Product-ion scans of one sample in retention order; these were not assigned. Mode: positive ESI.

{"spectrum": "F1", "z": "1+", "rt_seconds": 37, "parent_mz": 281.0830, "mass": [81.0708, 84.9609, 87.0451, 89.0611, 91.0551, 95.0863, 109.0666, 113.9652, 116.0717, 120.0817, 127.0396, 133.0875, 136.0756, 137.0804, 140.0475, 149.0257, 150.0283, 165.0562, 182.0826, 192.0406, 203.9411, 221.0571, 235.0473, 236.0495, 236.8801, 238.0798, 259.0901, 264.0584], "I": [59, 135, 133, 233, 69, 49, 38, 53, 47, 64, 41, 174, 999, 127, 38, 43, 47, 43, 63, 195, 53, 40, 599, 39, 41, 234, 42, 420]}

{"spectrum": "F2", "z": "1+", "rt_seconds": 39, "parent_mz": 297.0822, "mass": [84.9609, 87.0455, 91.0587, 95.0866, 110.0729, 113.9643, 114.9632, 133.0663, 135.0818, 156.0787, 161.0612, 200.9208, 228.9157, 246.8876, 254.0626, 256.9123, 267.0020, 273.1037, 273.8880, 274.9236, 281.0551, 283.0297, 284.0354, 285.0293], "I": [210, 409, 130, 82, 277, 65, 62, 73, 73, 211, 103, 71, 132, 60, 75, 222, 122, 69, 62, 228, 257, 999, 345, 75]}

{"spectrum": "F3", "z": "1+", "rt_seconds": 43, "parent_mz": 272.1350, "mass": [84.9611, 98.0365, 100.0510, 110.0363, 115.0770, 166.0998, 167.1030, 184.1109, 186.1234, 192.9105, 212.0749, 212.1028, 213.1064, 229.1292, 232.9315, 272.1348], "I": [44, 32, 43, 32, 37, 356, 34, 32, 41, 45, 31, 999, 127, 122, 35, 229]}

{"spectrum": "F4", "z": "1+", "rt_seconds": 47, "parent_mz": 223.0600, "mass": [79.0555, 84.9609, 89.0611, 91.0556, 93.0703, 113.9652, 119.0494, 120.0825, 121.0665, 132.9604, 135.0451, 137.9657, 141.9604, 153.9607, 155.9746, 156.9832, 159.9711, 163.0405, 165.0548, 166.0882, 174.9936, 176.9831, 177.9588, 178.1223, 182.9642, 199.9998, 200.9753, 201.9735], "I": [94, 88, 108, 193, 198, 101, 311, 185, 133, 126, 87, 168, 85, 123, 999, 329, 91, 120, 288, 99, 217, 137, 711, 356, 80, 190, 951, 175]}

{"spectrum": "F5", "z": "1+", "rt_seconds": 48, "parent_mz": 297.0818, "mass": [84.9610, 87.0454, 91.0587, 103.0767, 110.0722, 114.9624, 133.0657, 136.0630, 156.0779, 161.0609, 200.9207, 225.0459, 228.9165, 245.8889, 246.9270, 256.9115, 265.0232, 266.9985, 268.0001, 274.9223, 281.0565, 283.0298, 284.0354, 285.0354], "I": [228, 354, 226, 57, 92, 75, 69, 75, 167, 75, 94, 64, 79, 58, 67, 347, 71, 394, 61, 112, 309, 999, 392, 77]}

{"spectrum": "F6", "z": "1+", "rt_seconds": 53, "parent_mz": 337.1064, "mass": [93.1043, 96.9168, 136.0766, 140.0699, 153.9521, 245.1124, 315.8899, 337.1057], "I": [18, 18, 26, 19, 18, 18, 43, 999]}

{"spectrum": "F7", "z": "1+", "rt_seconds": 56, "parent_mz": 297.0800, "mass": [84.9609, 87.0452, 91.0583, 114.9625, 136.0618, 161.0621, 164.0930, 165.0975, 200.9203, 225.0450, 228.9150, 232.9311, 246.8857, 256.9123, 267.0034, 274.9209, 281.0561, 283.0296, 284.0349], "I": [92, 57, 79, 39, 999, 38, 481, 53, 31, 35, 46, 38, 42, 131, 157, 100, 132, 453, 154]}

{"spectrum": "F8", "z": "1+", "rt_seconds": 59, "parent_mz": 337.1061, "mass": [91.9244, 136.0772, 140.0696, 155.0962, 315.8888, 337.1053], "I": [30, 24, 20, 15, 26, 999]}

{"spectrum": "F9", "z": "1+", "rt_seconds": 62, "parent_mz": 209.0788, "mass": [84.9602, 86.0610, 87.0454, 93.0713, 95.0502, 105.0351, 105.0714, 107.0870, 109.1027, 116.9673, 121.0285, 121.0663, 121.1026, 135.0822, 149.0596, 151.0407, 151.1130, 177.0549, 185.9281, 185.9726, 186.9650, 190.9347, 191.0731, 192.1048, 199.9240, 200.9183, 203.9384, 209.0823], "I": [250, 70, 175, 158, 111, 155, 134, 150, 133, 99, 999, 166, 122, 150, 696, 196, 95, 279, 371, 70, 422, 233, 185, 378, 70, 751, 877, 392]}

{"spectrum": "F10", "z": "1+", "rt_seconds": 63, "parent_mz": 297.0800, "mass": [87.0453, 91.0583, 136.0617, 161.0603, 164.0953, 200.9211, 228.9152, 256.9124, 267.0030, 274.9215, 281.0551, 283.0300, 284.0301], "I": [73, 52, 999, 47, 141, 36, 37, 77, 95, 74, 62, 282, 124]}

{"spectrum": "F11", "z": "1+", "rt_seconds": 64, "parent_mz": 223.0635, "mass": [91.0558, 93.0702, 102.9494, 113.9640, 119.0494, 121.0664, 132.9604, 135.0457, 137.9640, 141.9602, 153.9611, 155.9746, 156.9835, 159.9713, 163.0410, 165.0546, 174.9933, 176.9808, 177.9562, 178.1226, 179.1286, 184.0748, 199.9968, 200.9210, 200.9753, 201.9762, 207.1387, 223.0631], "I": [143, 185, 89, 190, 410, 190, 112, 126, 179, 107, 126, 999, 350, 141, 146, 338, 199, 204, 721, 295, 131, 83, 221, 90, 947, 147, 63, 483]}

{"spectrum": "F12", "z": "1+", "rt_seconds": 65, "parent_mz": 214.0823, "mass": [84.9613, 88.0772, 95.0872, 127.0523, 141.0679, 157.0284, 168.0793, 169.0829, 176.9411, 192.9514, 194.9519, 204.9370, 214.0861], "I": [177, 56, 65, 82, 80, 114, 999, 77, 112, 195, 44, 83, 118]}

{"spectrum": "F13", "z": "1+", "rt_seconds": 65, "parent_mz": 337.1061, "mass": [101.0611, 120.0818, 136.0766, 212.2094, 251.8863, 315.8890, 337.1053], "I": [16, 22, 35, 21, 19, 31, 999]}

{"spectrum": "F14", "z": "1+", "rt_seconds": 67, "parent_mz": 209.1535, "mass": [81.0711, 84.9611, 87.0453, 95.0869, 105.0348, 105.0708, 107.0871, 109.1028, 121.0285, 121.0660, 121.1024, 122.0332, 135.0821, 137.0612, 149.0617, 149.0971, 151.0412, 153.0926, 177.0543, 185.9281, 186.9680, 190.9372, 191.0731, 192.1020, 200.9184, 203.9382, 204.9774, 209.1567], "I": [34, 97, 96, 71, 72, 51, 79, 81, 815, 59, 34, 34, 62, 73, 288, 35, 145, 34, 113, 139, 170, 110, 66, 159, 350, 427, 34, 999]}

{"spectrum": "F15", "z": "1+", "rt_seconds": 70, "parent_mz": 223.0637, "mass": [79.0555, 91.0558, 93.0713, 107.0506, 113.9652, 119.0494, 120.0540, 121.0664, 132.9603, 135.0459, 137.9659, 141.9606, 153.9610, 155.9745, 156.9835, 159.9713, 163.0410, 165.0544, 174.9951, 176.9830, 177.9563, 178.1250, 178.9596, 179.1281, 199.9967, 200.9720, 201.9759, 223.0628], "I": [99, 125, 228, 201, 123, 454, 95, 168, 96, 101, 164, 132, 127, 965, 320, 151, 136, 414, 105, 211, 592, 375, 113, 94, 238, 999, 99, 483]}

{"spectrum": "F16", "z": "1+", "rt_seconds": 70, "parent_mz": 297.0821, "mass": [84.9610, 87.0454, 91.0583, 99.9184, 121.1025, 161.0611, 175.0762, 200.9207, 225.0453, 228.9173, 232.9310, 250.9418, 254.0631, 256.9117, 267.0041, 274.9195, 281.0552, 283.0296, 284.0356], "I": [259, 262, 193, 62, 86, 86, 67, 94, 105, 128, 132, 75, 94, 340, 268, 137, 412, 999, 381]}

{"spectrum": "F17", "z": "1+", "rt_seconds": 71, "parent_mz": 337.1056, "mass": [105.8888, 123.9469, 136.0777, 155.9233, 215.2288, 314.8787, 315.8883, 337.1052], "I": [17, 17, 21, 19, 16, 23, 29, 999]}

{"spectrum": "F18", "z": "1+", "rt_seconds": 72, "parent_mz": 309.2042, "mass": [84.9607, 97.9920, 101.0608, 115.8840, 161.7988, 163.0761, 175.0753, 209.1173, 244.8904, 265.1827, 286.9343, 309.2086], "I": [97, 48, 59, 48, 48, 54, 571, 54, 54, 111, 69, 999]}

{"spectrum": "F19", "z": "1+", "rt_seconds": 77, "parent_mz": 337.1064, "mass": [83.9947, 112.9966, 120.0817, 136.0764, 175.1058, 200.2531, 297.9871, 299.0651, 315.8886, 332.0163, 337.1057], "I": [17, 19, 18, 33, 18, 17, 30, 27, 29, 20, 999]}

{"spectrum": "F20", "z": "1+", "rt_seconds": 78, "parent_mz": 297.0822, "mass": [84.9608, 87.0454, 91.0587, 92.8635, 97.1025, 133.0656, 156.0785, 159.9711, 161.0616, 200.9203, 225.0453, 228.9159, 250.9409, 256.9109, 265.0237, 267.0034, 273.8864, 274.8850, 274.9212, 281.0554, 283.0297, 284.0350, 285.0344], "I": [102, 229, 227, 47, 56, 64, 54, 64, 62, 83, 54, 96, 57, 194, 54, 230, 69, 51, 257, 190, 999, 310, 69]}

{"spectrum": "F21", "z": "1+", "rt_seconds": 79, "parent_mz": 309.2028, "mass": [101.0610, 119.9318, 124.1123, 147.0819, 175.0751, 257.7607, 263.1364, 265.1821, 289.0118, 309.2026], "I": [57, 59, 57, 82, 438, 63, 57, 106, 63, 999]}

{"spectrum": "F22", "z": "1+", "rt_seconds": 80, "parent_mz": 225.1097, "mass": [81.0714, 84.9611, 86.0616, 86.0980, 90.9783, 93.0715, 95.0506, 95.0869, 105.0352, 107.0505, 113.9654, 121.0666, 131.9761, 148.0542, 155.9763, 165.0573, 184.9698, 185.9278, 192.9140, 201.9758, 203.9383, 207.1027, 207.1409, 208.9471, 210.9241, 220.9095, 221.9072, 225.1134], "I": [61, 61, 81, 136, 91, 68, 70, 69, 71, 58, 200, 88, 124, 128, 36, 93, 160, 113, 63, 59, 253, 68, 66, 169, 58, 144, 44, 999]}

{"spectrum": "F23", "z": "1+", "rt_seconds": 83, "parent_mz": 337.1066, "mass": [81.0716, 95.0870, 136.0775, 167.0703, 296.1554, 299.0648, 315.8889, 317.0575, 337.1105], "I": [13, 14, 91, 15, 15, 18, 23, 16, 999]}

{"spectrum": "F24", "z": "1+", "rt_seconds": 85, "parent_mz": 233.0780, "mass": [84.9611, 88.0225, 99.9885, 113.9641, 117.9993, 119.0030, 131.9754, 148.0624, 158.1190, 158.9297, 163.0298, 176.9403, 179.1086, 181.0397, 188.9709, 189.0470, 193.1331, 194.9459, 204.9352, 206.9801, 207.0539, 210.9513, 211.9283, 212.9541, 224.9003, 228.9640, 229.9305, 233.0819], "I": [546, 178, 367, 479, 283, 70, 197, 67, 80, 115, 327, 198, 118, 85, 96, 87, 133, 94, 114, 161, 537, 491, 151, 67, 117, 218, 105, 999]}

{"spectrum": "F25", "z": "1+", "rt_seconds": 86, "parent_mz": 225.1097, "mass": [81.0711, 84.9608, 86.0614, 86.0978, 90.9780, 93.0711, 95.0870, 99.0454, 105.0342, 107.0495, 109.1021, 113.9639, 131.9758, 148.0518, 156.9766, 165.0564, 178.9597, 184.9693, 185.9295, 192.9132, 201.9756, 203.9384, 207.1027, 207.1401, 208.9466, 210.9239, 220.9059, 225.1093], "I": [68, 33, 68, 137, 74, 98, 61, 60, 43, 115, 49, 100, 64, 119, 50, 58, 57, 176, 46, 55, 62, 209, 94, 60, 142, 55, 146, 999]}

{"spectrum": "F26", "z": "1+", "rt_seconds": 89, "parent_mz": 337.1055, "mass": [99.9629, 133.9189, 297.8800, 299.0653, 315.8874, 337.1053], "I": [16, 18, 20, 23, 27, 999]}

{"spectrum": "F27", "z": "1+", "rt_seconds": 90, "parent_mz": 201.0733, "mass": [81.0712, 84.9610, 90.9489, 94.0427, 95.0868, 99.0456, 102.0928, 112.1135, 113.9643, 114.0551, 116.1447, 128.9510, 129.1400, 131.9759, 132.9604, 137.9884, 138.9874, 146.9614, 148.9769, 155.9747, 161.0980, 176.9825, 177.9564, 177.9817, 184.1363, 195.9458, 196.9430, 201.0731], "I": [167, 158, 57, 479, 125, 145, 110, 167, 80, 226, 113, 289, 169, 132, 88, 144, 114, 205, 239, 427, 105, 106, 388, 75, 150, 155, 207, 999]}

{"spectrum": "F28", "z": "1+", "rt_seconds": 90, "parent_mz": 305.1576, "mass": [86.0975, 111.1181, 112.1218, 216.1725, 219.1766, 253.8843, 263.9074, 305.1574], "I": [15, 31, 17, 15, 19, 28, 25, 999]}

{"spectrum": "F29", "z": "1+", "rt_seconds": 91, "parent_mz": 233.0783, "mass": [84.9604, 88.0226, 91.0556, 99.9885, 102.9713, 113.9653, 117.9992, 131.9756, 148.0616, 158.9293, 163.0303, 174.1292, 176.9409, 179.1083, 186.9248, 193.1329, 194.9452, 204.9352, 207.0544, 208.9581, 210.9510, 211.9280, 211.9456, 216.1045, 224.9016, 228.9649, 229.9298, 233.0818], "I": [722, 90, 73, 431, 97, 502, 346, 85, 105, 77, 276, 67, 308, 123, 89, 71, 84, 213, 471, 79, 758, 97, 104, 82, 89, 283, 100, 999]}

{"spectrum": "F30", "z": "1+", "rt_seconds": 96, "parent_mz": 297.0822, "mass": [81.0709, 84.9609, 87.0454, 91.0584, 97.1026, 114.9625, 121.0841, 136.0629, 136.0773, 151.0409, 161.0620, 200.9195, 218.9313, 228.9154, 232.9300, 246.9280, 250.9411, 252.9209, 256.9111, 267.0006, 274.8799, 274.9208, 281.0549, 283.0351, 284.0364], "I": [66, 136, 251, 181, 64, 73, 76, 76, 65, 71, 71, 85, 93, 96, 225, 70, 136, 90, 123, 178, 95, 95, 356, 999, 325]}

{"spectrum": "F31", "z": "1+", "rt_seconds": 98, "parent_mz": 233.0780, "mass": [84.9611, 88.0225, 95.0871, 99.9874, 113.9639, 117.9994, 131.9755, 158.9289, 163.0300, 174.1290, 175.0769, 176.9407, 179.1081, 186.9921, 188.9705, 189.0455, 193.1338, 193.9329, 194.9479, 204.9361, 206.9799, 207.0570, 210.9510, 212.9546, 222.9466, 228.9436, 228.9647, 229.9303], "I": [999, 224, 93, 495, 626, 390, 244, 153, 323, 77, 154, 292, 123, 96, 123, 261, 143, 87, 92, 298, 221, 655, 757, 78, 103, 93, 353, 104]}

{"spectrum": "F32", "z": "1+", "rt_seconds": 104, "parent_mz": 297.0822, "mass": [83.0868, 84.8637, 84.9607, 87.0454, 89.0606, 91.0583, 95.0871, 113.9778, 120.0818, 122.8999, 133.0869, 136.0776, 161.0617, 200.9204, 225.0468, 228.9160, 232.9315, 250.9409, 256.9107, 267.0030, 273.9246, 274.9215, 281.0548, 282.0565, 283.0295, 284.0347, 285.0327, 293.8777], "I": [61, 63, 154, 369, 105, 233, 69, 63, 95, 69, 66, 95, 97, 86, 86, 144, 269, 152, 255, 160, 93, 105, 254, 108, 999, 379, 110, 81]}

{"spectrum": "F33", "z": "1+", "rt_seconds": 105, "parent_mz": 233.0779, "mass": [84.9603, 88.0225, 95.0866, 99.9874, 102.9713, 113.9639, 117.9992, 119.0031, 131.9758, 158.9291, 163.0298, 174.1292, 175.0773, 176.9409, 179.1083, 181.0410, 188.9695, 189.0454, 193.1332, 193.9319, 194.9456, 204.9359, 206.9800, 207.0543, 210.9514, 211.9436, 215.0862, 228.9647], "I": [999, 238, 113, 444, 96, 579, 398, 127, 150, 99, 354, 89, 123, 326, 119, 86, 226, 149, 128, 129, 119, 321, 90, 573, 612, 111, 87, 420]}

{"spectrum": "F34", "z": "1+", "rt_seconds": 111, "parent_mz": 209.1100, "mass": [84.9602, 86.0612, 87.0454, 93.0715, 95.0502, 95.0869, 99.0455, 105.0716, 107.0870, 109.0663, 121.0666, 121.1028, 133.1027, 135.0822, 149.0597, 150.0649, 151.0390, 151.0768, 151.1138, 168.0790, 177.0569, 185.9305, 186.9652, 190.9369, 191.0728, 192.1047, 200.9217, 203.9385], "I": [390, 157, 160, 148, 150, 157, 355, 165, 135, 204, 188, 144, 160, 205, 999, 288, 338, 189, 154, 224, 270, 240, 457, 222, 164, 530, 616, 860]}

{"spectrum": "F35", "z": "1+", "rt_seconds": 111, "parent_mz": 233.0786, "mass": [84.9602, 86.0969, 88.0226, 99.9874, 113.9638, 117.9992, 120.9819, 131.9762, 158.9292, 163.0296, 174.1290, 175.0771, 176.9401, 179.1088, 188.9695, 189.0450, 193.1324, 193.9315, 194.9454, 204.9355, 206.9802, 207.0542, 210.9537, 211.9278, 222.9438, 224.9012, 228.9645, 233.0817], "I": [488, 999, 71, 317, 356, 281, 58, 209, 77, 210, 57, 105, 185, 87, 64, 100, 159, 97, 76, 159, 85, 448, 548, 82, 61, 56, 264, 821]}

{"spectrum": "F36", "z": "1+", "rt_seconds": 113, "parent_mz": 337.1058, "mass": [86.0975, 119.8376, 120.0819, 123.9499, 193.0685, 296.1530, 299.0656, 313.2171, 314.8813, 315.8892, 337.1042], "I": [20, 15, 33, 14, 15, 29, 22, 15, 23, 23, 999]}

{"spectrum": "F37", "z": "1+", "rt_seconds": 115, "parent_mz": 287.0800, "mass": [81.0712, 84.9609, 86.0978, 90.9771, 97.0064, 99.0815, 111.1181, 124.0879, 135.0218, 177.0674, 178.0729, 220.9371, 226.8954, 237.9128, 263.9088, 281.9044, 287.0804], "I": [84, 40, 82, 193, 116, 62, 66, 36, 43, 999, 75, 42, 39, 33, 35, 74, 340]}

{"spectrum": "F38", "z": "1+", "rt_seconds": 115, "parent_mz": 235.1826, "mass": [84.9610, 86.0969, 87.0454, 87.1003, 99.9884, 113.9649, 117.9991, 177.0545, 177.0935, 179.1073, 183.9123, 201.9227, 203.9412, 207.0543, 213.9222, 219.9364, 231.9335, 235.1836], "I": [33, 999, 37, 61, 62, 34, 45, 54, 38, 55, 103, 79, 49, 77, 407, 33, 82, 230]}

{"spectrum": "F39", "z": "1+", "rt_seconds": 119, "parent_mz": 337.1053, "mass": [84.0817, 86.0971, 110.0722, 120.0818, 126.1422, 127.0606, 183.1475, 296.1541, 337.1044], "I": [15, 18, 21, 19, 13, 14, 14, 30, 999]}

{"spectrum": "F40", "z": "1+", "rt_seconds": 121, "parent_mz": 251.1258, "mass": [84.9610, 99.9881, 104.1084, 108.0820, 109.0659, 117.9988, 119.0870, 135.0815, 136.0628, 141.0559, 177.0561, 182.9096, 184.9619, 193.0882, 195.1033, 196.0626, 197.1172, 200.9216, 207.0887, 207.9863, 208.9861, 211.9864, 218.9291, 228.8927, 228.9132, 235.1343, 246.9243, 251.1250], "I": [173, 53, 190, 56, 53, 45, 135, 46, 50, 48, 70, 45, 48, 65, 44, 60, 224, 387, 62, 50, 63, 47, 309, 52, 654, 45, 302, 999]}

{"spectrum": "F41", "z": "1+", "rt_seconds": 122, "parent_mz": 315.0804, "mass": [81.0710, 86.0977, 105.0349, 111.0815, 121.0665, 130.0662, 149.0598, 150.0647, 174.0392, 214.0586, 225.0445, 225.1296, 227.0657, 232.9308, 271.0898, 272.0973, 281.0730, 281.8665, 286.1069, 293.8651, 298.1460, 298.2412, 315.0793], "I": [22, 61, 71, 22, 352, 21, 514, 29, 25, 30, 25, 27, 23, 28, 348, 94, 19, 17, 24, 34, 20, 24, 999]}

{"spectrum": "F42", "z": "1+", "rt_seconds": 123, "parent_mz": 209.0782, "mass": [84.9611, 86.0979, 87.0455, 91.0556, 93.0713, 95.0870, 107.0507, 107.0872, 120.0809, 121.0664, 121.1027, 123.0821, 135.0457, 135.0823, 149.0617, 149.0979, 150.0652, 151.0385, 177.0571, 183.1519, 185.9298, 186.9678, 190.9374, 191.0721, 192.1018, 200.9215, 203.9383, 209.0820], "I": [438, 391, 203, 280, 180, 172, 194, 199, 582, 191, 288, 167, 168, 207, 999, 172, 346, 281, 214, 212, 250, 564, 198, 174, 525, 745, 738, 790]}

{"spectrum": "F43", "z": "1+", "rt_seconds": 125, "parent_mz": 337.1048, "mass": [95.0863, 110.0721, 155.2026, 223.7487, 293.0707, 296.1520, 299.0680, 315.8835, 337.1042], "I": [19, 25, 14, 17, 114, 17, 21, 20, 999]}

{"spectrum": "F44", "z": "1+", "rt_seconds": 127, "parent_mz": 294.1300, "mass": [81.0712, 90.9778, 120.0820, 126.8806, 128.0331, 143.0865, 161.0981, 165.0561, 175.1133, 203.1088, 209.1195, 216.8937, 221.1174, 222.1220, 234.9042, 237.1129, 244.8860, 248.9274, 249.0826, 252.9768, 254.9144, 267.8864, 272.0980, 272.8852, 272.9243, 276.1244, 278.1427, 285.8949], "I": [138, 199, 133, 112, 136, 125, 437, 189, 122, 195, 171, 183, 999, 172, 204, 229, 972, 124, 133, 116, 539, 460, 546, 504, 482, 126, 139, 180]}

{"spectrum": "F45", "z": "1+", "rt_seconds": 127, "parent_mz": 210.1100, "mass": [84.9611, 86.0978, 93.0713, 95.0502, 95.0870, 98.0612, 99.0445, 99.9882, 105.0343, 105.0709, 107.0870, 109.0661, 109.1026, 119.0620, 121.1025, 133.1028, 135.0820, 142.0621, 149.0598, 149.0976, 151.0389, 151.1136, 153.0907, 186.9676, 190.9367, 192.1045, 193.1251, 200.9186], "I": [457, 491, 492, 323, 539, 298, 715, 339, 233, 284, 390, 343, 367, 404, 332, 419, 348, 208, 913, 344, 697, 492, 710, 742, 463, 762, 536, 999]}

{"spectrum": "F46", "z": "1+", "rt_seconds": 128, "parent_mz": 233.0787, "mass": [84.9611, 88.0225, 99.9886, 102.9717, 113.9653, 117.9993, 131.9750, 158.9292, 163.0297, 174.1285, 175.0771, 176.9402, 188.9704, 189.0458, 193.1339, 193.9312, 196.1347, 204.9341, 206.9807, 207.0571, 210.9509, 211.9434, 214.1472, 215.1486, 217.1093, 228.9614, 229.9988, 233.0820], "I": [615, 125, 480, 85, 392, 385, 149, 115, 247, 93, 108, 251, 113, 107, 332, 109, 93, 96, 117, 390, 835, 96, 88, 88, 118, 421, 104, 999]}

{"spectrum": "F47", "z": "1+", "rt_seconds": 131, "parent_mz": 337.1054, "mass": [81.0711, 83.0867, 84.9610, 86.0023, 86.0976, 87.8849, 110.0728, 120.0819, 140.0717, 156.0789, 177.0579, 275.0925, 291.0909, 296.1535, 299.0663, 315.8907, 319.0846, 320.1980, 337.1046], "I": [12, 22, 19, 12, 14, 13, 134, 33, 14, 106, 16, 101, 14, 22, 15, 33, 21, 18, 999]}

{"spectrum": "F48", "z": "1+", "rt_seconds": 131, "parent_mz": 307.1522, "mass": [84.0451, 84.9610, 93.0710, 141.0816, 171.0158, 189.0087, 261.0673, 289.1443, 291.1249, 307.1563], "I": [26, 32, 38, 28, 32, 31, 29, 42, 41, 999]}

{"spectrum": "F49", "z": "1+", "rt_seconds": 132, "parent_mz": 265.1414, "mass": [81.0709, 84.9608, 95.0504, 95.0868, 98.9852, 105.0713, 109.0660, 120.0824, 131.0712, 133.0665, 135.0824, 136.0755, 145.1020, 148.0782, 188.1089, 190.0879, 206.1180, 207.1027, 209.1195, 220.9095, 221.1193, 237.9117, 242.8932, 247.1352, 248.1296, 249.1502, 256.9438, 265.1410], "I": [9, 12, 7, 10, 11, 8, 11, 28, 9, 32, 7, 52, 8, 9, 7, 8, 44, 12, 7, 39, 10, 10, 10, 8, 11, 21, 24, 999]}

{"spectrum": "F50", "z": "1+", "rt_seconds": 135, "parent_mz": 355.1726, "mass": [87.0452, 89.0610, 90.9780, 91.0579, 91.9239, 95.0172, 124.0882, 133.0877, 217.9894, 285.0100, 286.0144, 291.7818, 308.9045, 310.9050, 314.8797, 355.1721], "I": [55, 23, 62, 205, 13, 17, 15, 17, 14, 127, 19, 17, 70, 15, 30, 999]}

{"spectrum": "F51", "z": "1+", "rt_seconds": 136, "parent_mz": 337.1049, "mass": [97.1026, 110.0724, 149.0607, 149.0717, 247.0920, 296.1561, 299.0640, 333.0214, 337.1039], "I": [24, 18, 20, 22, 21, 72, 39, 35, 999]}

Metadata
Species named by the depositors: Homo sapiens
MS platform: Q Exactive
Preparation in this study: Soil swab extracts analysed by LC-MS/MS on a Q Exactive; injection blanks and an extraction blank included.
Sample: health: pre rupture; time: 4 days since placement; setting: pine forest; treatment: corpse decomposition; material: soil beneath corpse left hip
Study: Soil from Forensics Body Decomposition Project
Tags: Corpse, Swab, Decomposition
MassIVE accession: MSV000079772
